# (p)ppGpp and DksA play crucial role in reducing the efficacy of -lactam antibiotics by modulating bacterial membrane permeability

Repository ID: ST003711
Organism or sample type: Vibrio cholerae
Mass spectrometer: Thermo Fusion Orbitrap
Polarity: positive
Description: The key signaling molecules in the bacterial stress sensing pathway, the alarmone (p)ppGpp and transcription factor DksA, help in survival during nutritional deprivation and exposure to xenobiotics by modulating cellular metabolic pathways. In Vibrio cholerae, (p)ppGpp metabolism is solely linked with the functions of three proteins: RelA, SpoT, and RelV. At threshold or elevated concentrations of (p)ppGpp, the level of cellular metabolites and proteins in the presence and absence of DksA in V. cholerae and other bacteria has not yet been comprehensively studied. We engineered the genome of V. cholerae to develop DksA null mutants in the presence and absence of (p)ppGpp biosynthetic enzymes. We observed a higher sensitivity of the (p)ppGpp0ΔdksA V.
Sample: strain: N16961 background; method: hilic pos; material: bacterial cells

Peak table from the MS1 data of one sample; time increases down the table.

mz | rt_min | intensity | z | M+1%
213.207 | 8.46 | 8.0e3 | - | -
418.676 | 8.46 | 6.2e3 | - | -
200.184 | 8.46 | 5.2e3 | - | -
175.133 | 8.48 | 1.4e4 | - | -
90.055 | 8.48 | 1.4e4 | - | -
145.134 | 8.48 | 5.4e3 | - | -
372.319 | 8.48 | 5.3e3 | - | -
130.086 | 8.54 | 2.7e4 | - | -
128.071 | 8.54 | 9.7e3 | - | -
360.717 | 8.54 | 9.7e3 | - | -
296.957 | 8.54 | 8.0e3 | - | -
255.232 | 8.54 | 5.7e3 | - | -
684.203 | 8.57 | 6.5e3 | - | -
84.081 | 8.60 | 1.4e4 | - | -
215.164 | 8.60 | 6.2e3 | - | -
610.633 | 8.60 | 6.0e3 | - | -
130.098 | 8.63 | 3.6e4 | - | -
300.753 | 8.63 | 1.7e4 | - | -
112.087 | 8.63 | 9.2e3 | - | -
213.075 | 8.63 | 5.6e3 | - | -
99.092 | 8.66 | 7.0e3 | - | -
315.212 | 8.66 | 5.8e3 | - | -
127.098 | 8.69 | 1.6e4 | - | -
324.758 | 8.69 | 6.2e3 | - | -
212.852 | 8.72 | 4.8e4 | - | -
70.065 | 8.72 | 9.7e3 | - | -
510.677 | 8.72 | 6.6e3 | - | -
104.079 | 8.72 | 5.8e3 | - | -
137.046 | 8.75 | 2.5e4 | - | -
268.104 | 8.75 | 8.9e3 | - | -
460.626 | 8.75 | 6.8e3 | - | -
248.186 | 8.75 | 5.3e3 | - | -
394.289 | 8.78 | 1.3e4 | - | -
261.037 | 8.78 | 5.6e3 | - | -
355.012 | 8.81 | 6.5e3 | - | -
176.894 | 8.81 | 6.2e3 | - | -
96.045 | 8.81 | 5.6e3 | - | -
195.123 | 8.84 | 1.2e4 | - | -
179.064 | 8.87 | 5.3e3 | - | -
139.148 | 8.90 | 1.3e4 | - | -
